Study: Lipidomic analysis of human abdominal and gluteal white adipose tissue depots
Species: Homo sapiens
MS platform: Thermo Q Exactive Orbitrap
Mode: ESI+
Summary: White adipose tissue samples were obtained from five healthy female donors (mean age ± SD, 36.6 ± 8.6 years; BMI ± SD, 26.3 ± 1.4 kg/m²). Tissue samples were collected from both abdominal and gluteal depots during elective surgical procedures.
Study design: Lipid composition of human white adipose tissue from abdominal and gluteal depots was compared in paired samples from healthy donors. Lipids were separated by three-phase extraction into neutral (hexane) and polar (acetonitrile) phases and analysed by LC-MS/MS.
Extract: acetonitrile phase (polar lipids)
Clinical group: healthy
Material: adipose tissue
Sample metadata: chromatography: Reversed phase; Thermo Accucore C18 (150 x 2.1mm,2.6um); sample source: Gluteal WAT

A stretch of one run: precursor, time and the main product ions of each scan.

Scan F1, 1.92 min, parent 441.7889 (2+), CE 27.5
- Vs [over 50%]: 102.0919,123.1172,216.1234,334.7281
- S [15 to 50%]: 81.0706,202.1078,220.9350,234.1781,284.1870,284.6838,335.2299,357.1474,391.7440,441.7888,485.2868,585.3755
- M [4 to 15%]: 62.0609,65.8488,65.8508,84.0815,89.0604,90.9773,96.9652,159.0657,184.1335,184.1697,193.1393,245.1503,250.1549,264.6681,285.1842,288.9227,291.1937,302.1968,385.2701,699.4070

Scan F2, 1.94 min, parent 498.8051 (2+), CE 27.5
- Vs [over 50%]: 216.1234
- S [15 to 50%]: 123.1173,164.9208,202.1077,284.6837,291.1939,294.8790,391.7438
- M [4 to 15%]: 81.0706,84.0814,89.0604,90.9772,96.9639,133.0863,158.9642,159.0655,176.0921,184.1335,217.1268,226.9517,250.1548,284.1860,285.1846,362.8664,392.2458,485.2867,498.8038,699.4069
- W [up to 4%]: 85.1019,115.0395,166.1591,242.1389,297.6908,298.2016,371.1627,430.7939

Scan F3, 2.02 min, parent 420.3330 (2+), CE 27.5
- Vs [over 50%]: 135.1172,195.1233,219.1749
- S [15 to 50%]: 66.1020,89.0606,95.0862,96.9641,109.1018,121.1017,123.1173,133.0863,140.1438,151.0969,153.1279,164.9209,191.1799,202.1080,202.2169,209.1908,212.1654,216.1235,312.7153,313.2166
- M [4 to 15%]: 66.1039,69.0707,80.9487,81.0707,83.0863,84.0816,90.9774,107.0861,171.1384,284.8504,294.8799,341.2443,542.3540

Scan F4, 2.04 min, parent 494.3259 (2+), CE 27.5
- Vs [over 50%]: 184.0738

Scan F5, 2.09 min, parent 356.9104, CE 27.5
- Vs [over 50%]: 90.9773,220.9351
- S [15 to 50%]: 96.9627
- M [4 to 15%]: 81.0707,81.9299,95.9374,110.9760,131.0673,164.9207,165.2015,201.0491,245.2694,288.9220,301.9061
- W [up to 4%]: 84.9886,146.0476

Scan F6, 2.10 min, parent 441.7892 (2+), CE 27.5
- Vs [over 50%]: 102.0919,123.1172,216.1234,334.7281
- S [15 to 50%]: 65.8945,81.0706,202.1077,220.9350,234.1780,284.1861,284.6839,285.1848,335.2300,357.1474,391.7437,441.7884,485.2864,585.3755
- M [4 to 15%]: 65.8965,84.0814,90.9772,96.9631,128.1074,159.0655,176.0920,184.1335,184.1696,193.1391,217.1271,250.1550,288.9224,291.1937,385.2709,392.2459,628.4169,699.4039

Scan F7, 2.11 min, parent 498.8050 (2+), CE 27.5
- Vs [over 50%]: 164.9208,216.1234
- S [15 to 50%]: 89.0604,123.1173,133.0862,202.1077,284.6838,294.8791,391.7443,485.2869,699.4082
- M [4 to 15%]: 71.0863,81.0705,84.0815,85.1019,90.9772,96.9625,149.1174,158.9643,159.0656,176.0922,177.1125,184.1334,226.9518,245.1501,250.1548,284.1861,285.1825,291.1938,298.2024,362.8660,371.1633,392.2455,416.2279,498.8042,742.4494

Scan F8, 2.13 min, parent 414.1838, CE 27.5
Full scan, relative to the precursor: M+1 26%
- Vs [over 50%]: 96.9647,327.0789
- S [15 to 50%]: 80.9485,83.0776,84.0816,86.1183,93.0635,164.9213,199.0714,268.9470,277.2473,315.7341,323.1518,355.1448,369.1257,376.9597

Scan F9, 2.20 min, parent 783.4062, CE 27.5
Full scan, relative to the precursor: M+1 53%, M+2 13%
- Vs [over 50%]: 783.4050
- M [4 to 15%]: 473.2269,727.3423
- W [up to 4%]: 87.0422,87.0453,96.9649,127.9608,184.0737,189.9234,310.9235,402.1908,435.0164,480.9840,489.2218,498.9643,539.5131,668.3029,717.9011,726.3315,727.2471

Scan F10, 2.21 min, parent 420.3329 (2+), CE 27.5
- Vs [over 50%]: 135.1172,195.1231
- S [15 to 50%]: 66.2858,83.0863,89.0604,95.0862,96.9636,109.1017,121.1017,123.1173,133.0862,191.1800,202.1080,216.1234,219.1751,294.8791,312.7148
- M [4 to 15%]: 60.0816,81.0706,84.0814,90.9774,107.0708,107.0861,125.0965,149.1332,151.0970,153.1278,164.9209,171.1258,171.1384,209.1903,212.1648,258.1704,284.8500,318.8464,541.3497

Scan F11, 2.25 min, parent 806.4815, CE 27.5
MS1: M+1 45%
- Vs [over 50%]: 237.1126
- S [15 to 50%]: 293.1753
- M [4 to 15%]: 96.9645,159.0768,181.0495,209.1177,451.2449
- W [up to 4%]: 141.0662,219.1024,229.2838,265.1801,395.1830,758.1481

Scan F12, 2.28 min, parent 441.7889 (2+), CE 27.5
- Vs [over 50%]: 102.0919,123.1173,216.1235,334.7281
- S [15 to 50%]: 81.0706,89.0604,90.9773,96.9633,133.0863,202.1078,220.9349,234.1780,284.1862,284.6838,357.1475,391.7443,441.7883,485.2866,585.3759
- M [4 to 15%]: 84.0814,95.0862,159.0656,177.1126,184.1337,184.1701,193.1388,217.1273,234.6800,285.1840,288.9226,291.1942,302.1959,327.2279,335.2303,385.2710,699.4078
